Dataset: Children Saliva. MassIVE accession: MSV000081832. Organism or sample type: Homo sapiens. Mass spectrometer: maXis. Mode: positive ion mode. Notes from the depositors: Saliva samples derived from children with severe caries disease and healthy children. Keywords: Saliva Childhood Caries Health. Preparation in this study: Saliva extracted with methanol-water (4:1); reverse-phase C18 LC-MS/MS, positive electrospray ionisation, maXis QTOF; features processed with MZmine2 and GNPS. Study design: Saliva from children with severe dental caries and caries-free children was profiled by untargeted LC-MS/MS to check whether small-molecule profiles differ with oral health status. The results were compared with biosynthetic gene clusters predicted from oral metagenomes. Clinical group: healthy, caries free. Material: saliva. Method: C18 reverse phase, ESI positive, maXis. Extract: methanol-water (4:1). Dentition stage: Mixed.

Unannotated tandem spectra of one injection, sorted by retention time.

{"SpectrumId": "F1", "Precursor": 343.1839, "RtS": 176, "productMz": [343.183,303.223,286.151,285.137,283.151,282.130,281.210,268.995,268.134,267.129,248.109,240.132,239.120,235.098,209.120,207.095,206.082,195.099,177.086,165.088,164.076,163.069,161.049], "int": [10,4,9,10,28,10,8,6,8,100,10,9,21,16,11,17,18,41,25,31,19,44,7]}

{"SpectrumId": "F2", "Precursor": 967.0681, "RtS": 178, "productMz": [923.024,922.916,922.011,790.994,789.989,677.968], "int": [21,4,100,6,11,9]}

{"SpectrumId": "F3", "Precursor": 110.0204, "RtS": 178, "productMz": [99.945,99.047,98.954,98.514,89.505], "int": [34,5,10,100,30]}

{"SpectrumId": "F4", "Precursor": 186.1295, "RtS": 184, "productMz": [181.125,168.110,164.984,163.113,161.966,158.117,145.926,145.103,143.959,134.889,117.943,114.972,85.047], "int": [39,30,36,100,24,50,48,24,48,34,20,28,28]}

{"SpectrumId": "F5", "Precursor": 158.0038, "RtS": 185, "productMz": [158.002,148.016,128.949,125.004,116.977,106.995], "int": [100,19,16,76,54,75]}

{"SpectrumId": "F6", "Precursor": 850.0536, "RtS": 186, "productMz": [809.004,808.067,808.001,793.321,788.002,757.737,741.824,712.961,675.991,658.362,622.829,567.707,542.337,509.043,502.937,493.870,443.021,389.222,378.819,290.946,284.935,234.032,234.008,226.106,129.053], "int": [18,7,100,9,6,9,7,11,14,14,16,10,9,15,9,11,12,8,8,15,12,10,15,22,9]}

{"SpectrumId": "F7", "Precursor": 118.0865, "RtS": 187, "productMz": [118.087,76.929], "int": [100,9]}

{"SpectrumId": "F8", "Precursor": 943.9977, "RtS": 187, "productMz": [943.999,911.904,904.020,886.509,838.757,821.822,805.538,766.870,642.656,635.960,595.168,568.892,559.773,543.978,406.492,345.004], "int": [100,10,12,26,10,15,14,10,19,4,9,18,22,24,6,9]}

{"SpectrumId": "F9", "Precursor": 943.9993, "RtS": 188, "productMz": [944.003,826.606,789.468,782.773,647.634,633.178,551.099,547.864,488.099,481.048,447.245,321.130,228.112], "int": [100,17,24,13,21,10,11,13,17,9,16,20,10]}

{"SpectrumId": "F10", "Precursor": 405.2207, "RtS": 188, "productMz": [403.278,391.206,381.951,374.200,373.191,361.207,361.179,343.181,342.246,316.860,314.156,313.169,311.126,304.886,301.160,285.146,283.148,268.124,267.130,237.126,207.098,195.092,183.929,177.091,165.084,164.113,163.075,157.021], "int": [9,8,13,10,19,17,9,100,10,10,51,28,9,13,15,32,49,12,59,15,11,29,9,31,20,13,31,22]}

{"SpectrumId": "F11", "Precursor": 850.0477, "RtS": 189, "productMz": [850.041,834.939,811.018,808.995,807.998,741.583,724.427,709.868,695.943,684.085,676.982,675.997,605.799,603.891,600.236,563.973,543.986,541.956,541.065,539.159,481.020,478.959,383.198,363.943,339.940,326.740,226.997,208.096], "int": [17,13,8,19,100,17,10,17,9,11,10,9,10,10,8,11,13,13,9,7,11,13,13,15,18,11,10,18]}

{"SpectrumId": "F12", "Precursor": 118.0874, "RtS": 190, "productMz": [118.088,106.017,99.530], "int": [100,11,17]}

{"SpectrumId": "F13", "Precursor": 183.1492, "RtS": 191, "productMz": [183.147,159.967,159.012,157.143,156.136,154.990,142.954,141.959,113.961,97.966,85.065], "int": [100,42,5,18,87,16,23,83,17,34,17]}

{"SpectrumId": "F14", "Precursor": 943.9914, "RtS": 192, "productMz": [943.995,865.379,858.316,801.255,764.834,762.821,715.936,613.878,602.078,563.876,541.163,464.824,426.675,388.922,208.096,200.973], "int": [100,6,13,5,12,5,10,8,13,7,10,9,11,18,16,16]}

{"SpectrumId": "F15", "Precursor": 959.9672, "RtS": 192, "productMz": [957.986,889.974,881.898,873.654,799.208,795.886,772.202,738.610,730.847,702.808,698.182,668.864,646.941,601.039,557.878,534.929,458.945,405.086,368.771,342.815,268.063], "int": [37,37,56,53,66,61,41,80,31,100,39,66,83,50,88,62,51,43,78,32,66]}

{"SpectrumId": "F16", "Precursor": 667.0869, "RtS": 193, "productMz": [664.042,649.128,623.022,622.026,621.967,568.408,561.096,559.030,557.881,540.918,537.089,531.016,497.849,492.182,476.175,467.072,458.014,437.055,376.793,310.932,225.949,221.931], "int": [22,13,8,100,18,4,5,12,7,13,9,14,12,9,20,10,10,13,15,20,7,14]}

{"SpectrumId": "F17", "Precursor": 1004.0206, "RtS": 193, "productMz": [951.727,951.530,949.422,947.706,946.629,945.970,945.512,944.996,944.942,944.145,943.988,891.821,887.393,858.617,849.895,842.545,814.956,806.563,737.549,705.009,593.036,491.793,387.189,356.853,297.145], "int": [8,4,8,10,9,7,4,8,9,13,100,12,5,8,8,8,15,6,11,9,7,13,12,7,10]}

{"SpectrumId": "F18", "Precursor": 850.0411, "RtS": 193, "productMz": [850.034,814.810,810.007,809.002,808.001,750.030,734.814,697.557,656.000,653.304,641.113,609.018,586.011,574.870,564.644,560.583,560.186,518.867,467.874,460.012,390.837,319.949,274.777,236.966,228.118,210.997,175.982], "int": [42,19,12,11,100,9,15,12,15,17,9,18,6,19,12,16,23,10,10,10,12,21,18,13,21,14,15]}

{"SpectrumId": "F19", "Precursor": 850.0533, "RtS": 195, "productMz": [850.042,810.027,809.031,808.984,808.002,675.988,654.639,647.441,610.966,610.645,605.730,563.979,502.940,486.340,463.837,434.970,406.121,384.003,324.935,236.954,228.919,195.104], "int": [19,13,19,28,100,21,9,6,9,10,4,17,12,9,10,11,14,11,9,14,15,16]}

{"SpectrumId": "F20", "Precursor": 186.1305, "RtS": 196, "productMz": [186.127,163.117,146.924,145.106,144.076], "int": [100,97,6,27,14]}

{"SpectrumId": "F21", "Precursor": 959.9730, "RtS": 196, "productMz": [959.963,925.834,922.016,887.968,810.738,795.815,754.547,741.007,605.630,573.041,553.751,518.828,512.867,409.280,365.909,270.233,267.221,223.087], "int": [100,6,14,23,9,15,4,31,6,17,16,15,17,24,18,11,8,21]}

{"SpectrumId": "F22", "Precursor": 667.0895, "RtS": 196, "productMz": [655.356,632.274,624.027,623.051,622.035,547.325,540.037,539.349,501.412,493.595,489.928,477.990,457.970,450.823,416.963,415.973,411.130,393.970,385.241,362.032,338.129,333.066,311.960,290.007,271.938,254.929,170.991,166.950], "int": [8,9,8,12,100,9,7,7,6,7,7,10,7,7,9,10,6,9,9,10,8,9,10,10,6,9,7,7]}

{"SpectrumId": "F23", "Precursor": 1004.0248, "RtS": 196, "productMz": [945.015,943.990,929.273,870.822,834.759,819.820,780.660,778.792,774.078,678.695,635.945,635.334,625.271,609.037,573.878,571.848,570.867,564.823,560.956,540.227,506.746,406.994,404.260,140.060,101.035], "int": [27,100,14,9,23,24,37,21,5,34,20,14,14,19,35,39,34,18,20,22,13,23,21,33,26]}

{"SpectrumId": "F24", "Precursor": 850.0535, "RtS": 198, "productMz": [809.017,808.070,808.003,747.154,726.862,675.988,660.043,658.603,656.973,602.950,574.301,552.999,543.972,450.828,417.953,368.053,248.909,228.121], "int": [9,17,100,10,10,21,11,11,12,20,25,16,9,14,12,16,15,21]}

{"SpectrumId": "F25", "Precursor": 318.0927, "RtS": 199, "productMz": [316.225,299.254,277.208,275.032,264.077,260.848,259.069,258.062,246.057,244.064,240.245,235.165,226.055,217.061,216.048,189.016,169.016,133.081,132.085], "int": [14,15,11,9,10,8,13,15,81,42,12,15,28,13,100,19,17,18,17]}

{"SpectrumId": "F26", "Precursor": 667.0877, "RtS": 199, "productMz": [649.334,624.052,623.023,622.144,622.088,622.021,621.933,608.057,603.032,548.989,540.016,525.949,515.967,496.265,485.829,481.135,463.953,455.978,421.859,355.168,352.914,333.056,329.967,302.039,251.076,170.942,123.041], "int": [20,20,38,7,12,100,11,23,15,15,13,4,12,11,10,19,11,5,11,20,15,13,12,15,16,12,25]}

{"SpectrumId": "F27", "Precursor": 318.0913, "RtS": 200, "productMz": [318.092,314.012,301.162,301.022,285.130,274.984,262.074,258.051,246.055,226.053,225.107,217.052,216.048,203.183,187.024,185.041,167.015,164.069,153.091,150.063,140.138,137.060,86.060], "int": [28,12,17,11,17,11,13,23,43,26,8,36,100,13,22,11,38,10,19,9,18,22,18]}

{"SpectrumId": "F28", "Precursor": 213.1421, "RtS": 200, "productMz": [213.141,197.105,149.938,125.983], "int": [100,10,10,7]}

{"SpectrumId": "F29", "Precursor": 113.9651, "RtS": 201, "productMz": [113.963,108.654], "int": [100,9]}

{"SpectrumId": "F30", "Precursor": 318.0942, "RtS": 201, "productMz": [293.866,283.035,279.192,277.066,264.063,259.072,258.054,247.060,246.056,245.053,244.057,239.123,226.047,217.049,216.048,189.017,187.025,184.046,163.076,99.086], "int": [7,8,6,7,6,6,21,8,57,10,14,8,8,12,100,8,18,9,12,8]}

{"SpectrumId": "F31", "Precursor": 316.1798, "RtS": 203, "productMz": [299.175,285.168,280.027,272.089,258.068,240.126,239.122,238.933,209.110,209.083,207.099,206.141,178.092,177.085,164.073,163.127,163.072], "int": [4,10,6,10,8,6,100,5,15,7,15,6,8,15,5,5,86]}

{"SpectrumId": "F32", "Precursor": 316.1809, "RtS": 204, "productMz": [314.097,283.159,280.080,270.930,255.168,239.136,224.955,223.100,211.088,209.114,207.095,191.084,189.124,177.108,177.084,165.002,164.073,163.077,159.006,141.089,113.057,108.042,98.987], "int": [10,14,20,19,13,46,24,18,15,40,17,17,11,20,46,20,9,100,19,19,21,19,12]}

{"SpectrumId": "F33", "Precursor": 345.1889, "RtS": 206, "productMz": [345.187,339.012,321.021,316.177,315.174,305.132,283.147,279.880,271.145,269.137,253.142,251.158,249.227,239.129,223.025,218.970,217.950,208.104,207.099,177.087,164.075,163.073], "int": [16,11,8,12,18,19,22,11,11,78,10,16,22,70,14,6,6,26,100,79,16,62]}

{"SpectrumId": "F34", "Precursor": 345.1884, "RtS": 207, "productMz": [315.161,283.264,283.150,283.084,272.865,270.141,269.135,255.039,239.128,208.092,207.098,197.854,193.086,177.087,169.083,163.071], "int": [5,6,32,6,5,13,61,6,23,5,100,6,18,72,9,40]}

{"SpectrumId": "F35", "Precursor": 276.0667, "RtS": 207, "productMz": [276.069,257.214,256.078,235.078,234.960,230.902,213.167,204.049,188.020,187.025,183.168,181.159,167.023,102.999], "int": [100,49,43,33,38,5,31,10,27,25,25,30,44,33]}

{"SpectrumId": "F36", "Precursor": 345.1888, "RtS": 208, "productMz": [343.163,326.107,306.026,302.096,293.219,287.136,283.158,283.140,270.130,269.136,239.123,236.038,209.089,207.099,185.097,178.078,177.087,163.071,141.165,131.103], "int": [11,11,14,5,9,10,11,11,23,36,31,17,9,100,13,14,62,48,16,11]}

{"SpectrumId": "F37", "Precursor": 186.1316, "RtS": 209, "productMz": [181.127,168.098,165.162,164.115,163.114,153.054,145.106,144.989,144.071,139.112,99.895,95.070,92.072], "int": [16,21,8,12,100,17,26,14,18,23,24,21,5]}

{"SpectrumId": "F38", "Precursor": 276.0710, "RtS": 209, "productMz": [276.070,259.067,258.211,258.161,256.063,234.956,230.062,216.943,207.084,204.136,198.936,197.150,189.008,183.182,170.993,167.015,104.060,82.945], "int": [100,11,8,9,49,6,14,20,11,16,13,12,6,15,15,11,17,10]}

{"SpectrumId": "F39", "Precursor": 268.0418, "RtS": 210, "productMz": [268.042,251.081,249.259,230.094,208.090,177.087,111.116], "int": [100,10,10,12,9,8,12]}

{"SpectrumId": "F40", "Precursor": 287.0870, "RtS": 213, "productMz": [264.071,247.062,246.059,244.063,226.052,184.042,167.017], "int": [5,13,100,19,21,7,35]}

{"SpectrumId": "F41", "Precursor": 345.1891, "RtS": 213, "productMz": [327.289,327.199,311.250,301.158,286.086,285.098,283.152,269.140,244.056,239.131,209.112,207.094,204.062,187.032,177.088,168.861,163.071,141.136,107.082,100.073], "int": [22,18,20,23,59,19,26,50,30,48,44,70,27,16,100,31,93,23,32,35]}

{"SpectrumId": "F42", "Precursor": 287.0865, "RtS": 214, "productMz": [247.066,246.060,244.063,226.053,187.021,184.039,168.021,167.015], "int": [6,100,26,28,4,7,5,35]}

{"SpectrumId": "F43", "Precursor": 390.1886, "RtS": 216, "productMz": [373.838,370.888,359.203,348.124,346.143,346.098,345.238,345.185,345.125,345.090,327.219,327.113,317.131,308.201,297.161,283.144,208.099,207.096,206.874,202.848,197.084,187.035,177.086,163.072,149.042,134.011,117.036,100.073], "int": [12,11,22,13,19,13,11,9,100,18,13,13,10,11,15,27,13,34,11,14,13,15,27,15,18,18,10,12]}

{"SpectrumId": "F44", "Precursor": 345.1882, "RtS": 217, "productMz": [327.116,303.988,303.118,286.093,284.101,269.131,268.809,262.022,241.994,239.124,207.098,177.125,177.088,165.195,164.060,163.075,100.071], "int": [9,4,18,36,11,51,18,6,10,17,41,4,100,5,18,68,15]}

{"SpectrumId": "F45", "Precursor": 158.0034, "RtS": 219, "productMz": [158.001,140.983,126.868,125.004,117.936,116.958,115.955,106.992], "int": [24,23,8,56,29,22,15,100]}

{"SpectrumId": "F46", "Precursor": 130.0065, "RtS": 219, "productMz": [130.007,111.276,111.176,110.532,99.515,89.505], "int": [100,8,5,16,6,29]}

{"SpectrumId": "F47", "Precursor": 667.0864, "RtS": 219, "productMz": [624.059,624.013,623.059,622.030,612.622,558.020,540.029,472.099,468.812,457.997,455.979,398.965,395.958,371.984,363.161,348.066,331.950,288.827,274.932], "int": [11,9,15,100,10,5,10,6,6,5,8,5,6,10,5,4,5,8,6]}

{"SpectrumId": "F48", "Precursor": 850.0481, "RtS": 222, "productMz": [850.057,843.923,808.995,808.007,789.749,788.233,758.781,755.828,743.825,705.706,675.983,631.810,616.796,614.666,580.075,575.820,467.973,448.990,437.460,413.097,404.792,398.850,369.086,354.980,349.958,221.942], "int": [71,8,12,100,19,10,26,21,19,10,42,9,20,22,16,13,30,26,5,15,20,17,27,17,24,28]}

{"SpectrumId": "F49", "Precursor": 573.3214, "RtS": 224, "productMz": [542.291,541.276,504.958,474.951,422.913,400.650,327.079,318.020,317.180,316.177,315.232,315.178,284.167,283.197,283.150,228.137,227.126,225.997,207.099,195.097,178.093,177.087,177.062,169.070], "int": [6,12,7,5,5,5,6,5,4,13,5,82,10,6,100,6,6,5,39,16,5,37,8,5]}

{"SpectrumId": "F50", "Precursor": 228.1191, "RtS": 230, "productMz": [228.116,206.891,185.968,163.149,157.094,140.150,131.083,118.066,109.099], "int": [100,21,28,34,21,49,46,28,35]}

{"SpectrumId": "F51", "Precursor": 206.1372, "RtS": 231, "productMz": [206.140,202.978,191.165,188.124,187.114,177.088,149.021,148.027,115.076,102.057,88.036,76.067], "int": [100,11,11,11,12,10,14,16,9,14,12,11]}
